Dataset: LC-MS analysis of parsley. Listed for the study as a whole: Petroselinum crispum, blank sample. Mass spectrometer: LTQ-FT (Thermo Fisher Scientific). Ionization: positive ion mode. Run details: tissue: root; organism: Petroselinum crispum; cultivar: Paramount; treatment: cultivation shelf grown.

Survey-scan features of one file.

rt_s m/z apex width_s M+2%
4418 476.277 3.1e4 15 -
4422 646.315 2.9e4 20 -
4424 826.430 7.4e4 16 12
4424 614.334 3.1e4 22 -
4426 651.436 1.3e5 14 11
4430 359.233 4.6e4 20 -
4442 632.300 4.2e4 15 -
4446 614.329 3.8e4 11 -
4448 243.174 3.5e4 13 -
4449 614.319 4.4e4 15 -
4449 552.885 3.7e4 19 -
4449 691.100 3.6e4 10 -
4451 835.483 8.7e4 15 14
4451 389.243 7.6e4 19 -
4451 331.238 4.7e4 19 -
4453 813.501 9.1e4 15 12
4453 429.236 4.2e4 21 -
4453 614.307 3.8e4 12 -
4453 552.877 3.7e4 10 -
4455 445.210 3.7e4 19 -
4459 691.109 3.0e4 13 -
4468 345.217 3.3e4 19 -
4484 651.437 4.3e4 12 -
4484 552.892 3.0e4 28 -
4486 691.108 3.4e4 16 -
4488 755.414 1.0e5 19 10
4490 253.086 5.5e4 12 -
4490 734.485 4.9e4 16 11
4490 300.196 3.3e4 19 -
4490 342.206 2.9e4 19 -
4492 381.215 8.7e4 25 -
4492 397.189 5.7e4 23 -
4492 614.331 3.8e4 24 -
4492 552.902 3.5e4 13 -
4494 691.097 2.9e4 13 -
4496 716.358 4.9e4 36 10
4496 713.260 2.9e4 21 -
4498 552.876 3.1e4 14 -
4498 691.085 2.9e4 13 -
4500 614.294 3.0e4 15 -
4501 253.086 4.8e4 17 -
4505 566.253 7.5e4 24 -
4510 431.206 8.9e4 24 -
4510 614.327 4.9e4 8 -
4510 552.894 4.3e4 10 -
4510 691.115 4.2e4 8 -
4510 505.183 3.2e4 12 -
4512 614.337 2.9e4 8 -
4515 950.475 6.1e4 17 17
4515 955.431 5.0e4 17 23
4515 691.088 3.9e4 12 -
4516 484.254 7.9e4 22 -
4516 614.307 5.9e4 10 -
4516 552.882 5.5e4 21 -
4516 691.098 5.2e4 23 -
4516 253.086 4.2e4 20 -
4516 502.617 3.6e4 11 -
4516 371.185 3.1e4 17 -
4518 489.209 5.2e4 20 -
4518 502.624 3.9e4 22 -
4518 394.922 3.1e4 19 -
4518 505.183 3.0e4 12 -
4520 552.896 4.4e4 9 -
4522 203.034 3.8e4 15 -
4523 614.324 5.1e4 32 -
4523 552.889 4.8e4 14 -
4523 502.628 3.3e4 16 -
4527 614.316 6.4e4 29 -
4529 751.236 5.9e4 25 -
4529 767.210 3.0e4 25 -
4529 789.827 2.9e4 33 -
4535 391.259 1.2e5 21 -
4535 711.243 8.6e4 18 11
4535 435.249 6.0e4 20 -
4535 323.128 3.3e4 18 -
4535 1227.423 3.0e4 14 -
4537 691.108 3.0e4 10 -
4545 596.263 7.1e4 18 6
4547 253.086 3.7e4 22 -
4549 956.349 3.4e4 16 16
4555 627.222 3.3e4 18 -
4557 614.307 2.9e4 16 -
4559 499.326 8.0e4 20 -
4559 518.324 7.0e4 20 -
4559 679.367 3.8e4 18 -
4561 517.337 6.7e4 20 -
4561 355.284 6.1e4 16 -
4561 701.372 6.1e4 20 10
4561 717.346 3.3e4 20 -
4569 1077.564 3.3e4 16 22
4573 457.183 2.9e4 10 -
4575 552.908 3.7e4 8 -
4575 888.369 2.9e4 16 -
4577 458.217 7.0e4 22 -
4577 473.157 3.7e4 24 -
4577 614.332 3.3e4 18 -
4577 907.352 3.2e4 20 17
4577 691.121 3.1e4 41 -
4577 679.258 3.0e4 16 -
4577 552.901 3.0e4 14 -
4579 815.364 8.8e4 16 19
4579 874.401 5.2e4 16 21
4579 671.272 4.8e4 16 -
4579 1249.559 4.3e4 14 31
4579 851.386 3.9e4 14 -
4579 1231.550 3.0e4 14 32
4581 417.183 5.0e4 22 -
4581 614.360 3.3e4 10 -
4581 552.927 3.0e4 16 -
4581 891.378 2.9e4 22 -
4581 457.183 2.9e4 18 -
4583 614.318 3.5e4 20 -
4585 1113.449 1.1e5 16 29
4585 552.889 2.9e4 22 -
4587 591.222 1.3e5 18 9
4589 732.301 5.4e4 20 18
4589 614.301 3.2e4 12 -
4589 1166.495 3.1e4 18 36
4593 691.107 3.0e4 22 -
4603 614.338 2.9e4 10 -
4607 815.270 3.4e4 17 12
4618 614.303 3.0e4 23 -
4620 495.162 9.6e4 23 -
4620 490.207 9.5e4 19 -
4620 983.310 7.0e4 21 17
4620 845.301 6.3e4 15 14
4620 391.139 4.3e4 17 -
4620 614.320 3.0e4 21 -
4622 967.336 1.4e5 19 19
4622 373.128 9.1e4 19 -
4622 511.136 5.5e4 21 9
4626 407.254 1.3e5 23 -
4635 698.347 8.5e4 21 11
4639 518.324 7.1e4 23 -
4651 679.390 6.1e4 19 -
4654 696.416 4.8e4 19 11
4668 403.222 3.5e4 23 -
4687 435.249 4.6e4 49 -
4687 698.347 4.4e4 20 -
4687 337.273 3.6e4 6 -
4688 441.236 3.9e4 27 -
4692 457.210 3.8e4 27 19
4694 896.541 4.7e4 19 17
4700 691.095 3.6e4 13 -
4702 478.283 1.4e5 21 -
4702 836.520 9.7e4 17 12
4702 614.291 4.3e4 13 -
4702 552.866 3.8e4 19 -
4704 552.874 3.4e4 22 -
4706 614.303 4.0e4 19 -
4707 691.082 3.4e4 24 -
4711 417.191 3.6e4 19 -
4717 937.307 1.4e5 18 19
4717 440.277 3.3e4 18 -
4725 1251.421 3.0e4 18 28
4735 840.410 5.4e4 16 16
4737 614.312 3.5e4 22 -
4737 552.882 3.3e4 18 -
4737 822.464 3.0e4 16 -
4739 420.249 3.2e4 18 -
4741 441.178 3.1e4 20 -
4743 419.217 5.2e4 30 -
4747 467.275 9.0e4 22 -
4749 655.390 1.2e5 18 7
4749 672.416 5.3e4 18 -
4751 637.379 2.9e4 20 -
4782 955.580 7.6e4 16 16
4788 614.326 3.0e4 25 -
4799 435.249 3.6e4 35 -
4801 824.415 7.0e4 19 11
4815 327.271 2.9e4 38 -
4822 854.425 4.6e4 17 14
4836 824.415 5.6e4 25 12
4836 421.269 3.3e4 23 -
4841 635.441 5.1e4 19 -
4843 497.311 4.2e4 19 -
4843 532.348 3.4e4 19 -
4845 698.347 3.6e4 19 -
4847 999.446 4.9e4 19 14
4847 276.196 4.1e4 27 -
4862 655.390 4.5e4 19 -
4862 327.271 3.0e4 50 -
4862 672.416 2.9e4 19 -
4866 635.441 7.6e4 17 9
4890 542.322 3.8e4 28 -
4892 552.888 4.2e4 14 -
4894 184.073 3.2e4 24 -
4896 854.427 1.1e5 20 12
4896 1039.617 4.6e4 20 19
4896 552.895 3.4e4 19 -
4898 681.406 3.8e4 20 -
4898 539.313 3.2e4 24 -
4898 614.299 3.1e4 23 -
4898 832.626 3.0e4 36 -
4899 691.113 3.4e4 25 -
4901 614.313 5.0e4 24 -
4901 691.100 4.1e4 24 -
4903 691.089 3.8e4 20 -
4903 552.876 3.8e4 28 -
4903 502.619 3.0e4 20 -
4905 552.881 4.3e4 15 -
4905 724.469 3.1e4 13 -
4906 419.218 5.9e4 19 -
4906 552.852 3.4e4 23 -
4908 635.442 3.4e4 15 -
4910 614.289 3.5e4 10 -
4910 691.070 3.0e4 28 -
4921 517.185 5.0e4 18 -
4938 482.324 8.9e4 29 -
4942 552.866 3.3e4 16 -
4944 614.295 3.4e4 16 -
4946 956.349 4.2e4 18 -
4946 691.083 2.9e4 33 -
4948 633.426 4.0e4 19 -
4952 691.121 4.0e4 10 -
4954 203.033 1.1e5 21 -
4954 244.060 3.6e4 17 -
4955 614.326 5.9e4 13 -
4959 651.155 3.1e4 35 -
4961 244.060 4.9e4 13 -
4961 789.829 3.0e4 15 -
4962 203.034 1.2e5 17 -
4962 341.250 3.3e4 33 -
4964 502.629 4.8e4 19 -
4964 583.381 3.8e4 15 -
4964 839.166 3.1e4 55 -
4965 614.320 8.7e4 17 -
4965 552.890 7.9e4 17 -
4965 691.107 7.4e4 19 -
4965 964.825 6.8e4 57 -
4965 962.246 6.3e4 57 -
4965 747.090 4.6e4 59 -
4965 1127.635 4.5e4 31 -
4965 789.835 4.5e4 11 -
4965 748.644 4.2e4 50 -
4965 518.838 3.2e4 55 -
4965 613.692 3.0e4 57 -
4967 750.204 5.5e4 55 -
4967 1120.613 5.3e4 44 -
4967 560.323 4.4e4 59 -
4967 675.750 4.1e4 59 -
4967 847.066 3.1e4 57 -
4967 194.093 3.1e4 18 -
4969 691.092 5.6e4 20 -
4969 552.880 5.3e4 12 -
4969 562.073 5.2e4 61 -
4969 327.271 5.0e4 76 -
4969 761.550 3.9e4 15 -
4969 1122.360 3.8e4 33 -
4969 789.813 3.5e4 7 -
4969 1125.871 3.2e4 33 -
4969 375.255 3.1e4 8 -
4969 743.539 3.1e4 11 -
4970 517.718 7.0e4 55 -
4970 691.083 6.9e4 36 -
4970 685.533 6.8e4 16 -
4970 519.212 6.6e4 59 -
4970 843.097 5.7e4 59 -
4970 516.975 5.6e4 59 -
4970 614.740 5.1e4 59 -
4970 1124.113 5.0e4 46 -
4970 502.607 4.9e4 15 -
4970 356.222 4.9e4 10 -
4970 959.680 4.5e4 57 -
4970 518.464 4.0e4 59 -
4970 341.250 3.7e4 14 -
4970 481.135 3.5e4 61 -
4970 610.568 3.3e4 57 -
4972 614.300 8.5e4 34 -
4972 552.865 7.3e4 10 -
4972 967.418 5.4e4 59 -
4972 612.647 4.7e4 57 -
4972 789.804 4.1e4 33 -
4972 673.222 4.0e4 65 -
4972 394.909 3.9e4 9 -
4972 1382.116 3.4e4 34 -
4974 614.288 7.3e4 15 -
4974 614.274 5.7e4 12 -
4974 552.850 5.0e4 11 -
4974 691.059 4.9e4 13 -
4974 677.021 4.3e4 61 -
4974 563.834 3.4e4 59 -
4974 502.590 3.2e4 9 -
4976 552.859 6.4e4 5 -
4976 691.070 6.3e4 10 -
4976 502.600 4.6e4 11 -
4976 394.902 3.1e4 11 -
4977 356.222 4.8e4 11 -
4977 537.332 3.9e4 49 -
4979 614.315 6.1e4 9 -
4981 552.873 6.6e4 36 -
4981 691.105 5.3e4 15 -
4981 552.887 5.3e4 15 -
4983 502.613 4.2e4 33 -
4983 337.273 3.5e4 30 -
4983 394.911 3.5e4 20 -
4985 832.625 9.7e4 26 17
4985 598.317 9.5e4 19 -
4985 552.864 5.5e4 11 -
4985 691.073 5.1e4 11 -
4987 614.280 3.9e4 13 -
4988 502.605 3.0e4 17 -
4990 520.310 3.2e4 17 -
4992 301.180 8.1e4 17 -
4992 394.916 3.0e4 24 -
4994 241.159 5.5e4 18 -
4996 968.600 7.1e4 32 20
5000 398.254 3.6e4 19 -
5001 691.070 3.2e4 13 -
5003 614.274 4.1e4 9 -
5003 552.848 3.6e4 9 -
5003 691.053 3.1e4 13 -
5007 344.222 3.9e4 23 -
5009 939.323 1.1e5 17 17
5013 327.271 3.2e4 48 -
5015 341.250 3.2e4 53 -
5017 329.222 8.9e4 10 -
5017 552.871 3.0e4 10 -
5023 503.170 4.0e4 19 -
5027 902.552 8.1e4 25 16
5029 907.579 5.6e4 18 14
5029 614.286 3.2e4 21 -
5031 691.093 3.0e4 8 -
5038 614.308 3.5e4 26 -
5046 337.274 7.9e4 26 -
5048 614.295 3.2e4 12 -
5050 775.464 2.9e4 20 18
5054 449.266 1.2e5 120 -
5054 970.542 3.7e4 32 15
5062 614.302 2.9e4 14 -
5066 450.269 2.9e4 107 -
5070 625.207 6.6e4 16 -
5072 614.320 2.9e4 12 -
5076 614.291 2.9e4 10 -
5078 480.308 5.4e4 24 -
5082 793.513 4.3e4 24 -
5084 614.318 3.4e4 14 -
5094 327.271 3.9e4 53 -
5099 327.271 3.5e4 20 -
5105 691.085 3.9e4 19 -
5105 645.436 3.5e4 14 -
5107 345.245 5.9e4 10 -
5109 614.290 4.8e4 10 -
5109 691.072 4.1e4 10 -
5113 791.497 9.4e4 32 16
5113 359.233 3.4e4 18 -
5115 614.315 5.8e4 16 -
5115 552.886 5.0e4 18 -
5115 691.102 5.0e4 22 -
5115 1046.674 3.9e4 22 -
5115 363.264 3.7e4 20 -
5117 614.307 6.7e4 26 -
5117 552.878 6.0e4 22 -
5117 691.093 5.4e4 20 -
5117 502.621 3.5e4 18 -
5117 789.820 3.3e4 20 -
5120 343.231 7.7e4 24 -
5120 344.235 3.8e4 24 -
5120 655.523 3.5e4 36 -
5120 394.909 2.9e4 27 -
5121 552.868 6.0e4 25 -
5121 502.610 3.7e4 16 -
5125 552.859 5.4e4 16 -
5125 502.604 3.6e4 35 -
5125 789.797 3.5e4 19 -
5129 614.290 5.7e4 17 -
5129 691.080 5.6e4 20 -
5138 552.873 3.4e4 9 -
5140 489.372 3.2e4 13 -
5145 614.312 5.1e4 10 -
5145 433.273 3.5e4 25 -
5147 539.319 4.1e4 23 -
5147 614.336 3.8e4 12 -
5150 534.363 9.9e4 22 -
5150 499.326 6.4e4 20 -
5150 327.271 3.7e4 34 -
5152 614.285 5.2e4 15 -
5152 552.859 4.1e4 17 -
5152 517.337 3.9e4 20 -
5152 355.284 2.9e4 14 -
5158 552.904 3.4e4 24 -
5158 614.337 3.3e4 8 -
5160 614.324 6.3e4 13 -
5160 552.893 4.9e4 9 -
5160 1122.361 3.2e4 77 -
5160 502.631 3.2e4 11 -
5162 480.308 6.3e4 36 -
5162 234.047 3.8e4 13 -
5164 601.206 9.2e4 20 -
5164 691.090 5.6e4 32 -
5164 618.233 4.7e4 24 -
5164 274.071 3.3e4 11 -
5164 770.230 3.1e4 15 -
5166 620.180 7.7e4 18 -
5166 691.096 4.9e4 15 -
5166 502.618 3.5e4 24 -
5166 789.819 3.2e4 20 -
5167 614.310 6.0e4 20 -
5167 552.878 5.9e4 26 -
5167 218.021 3.7e4 20 -
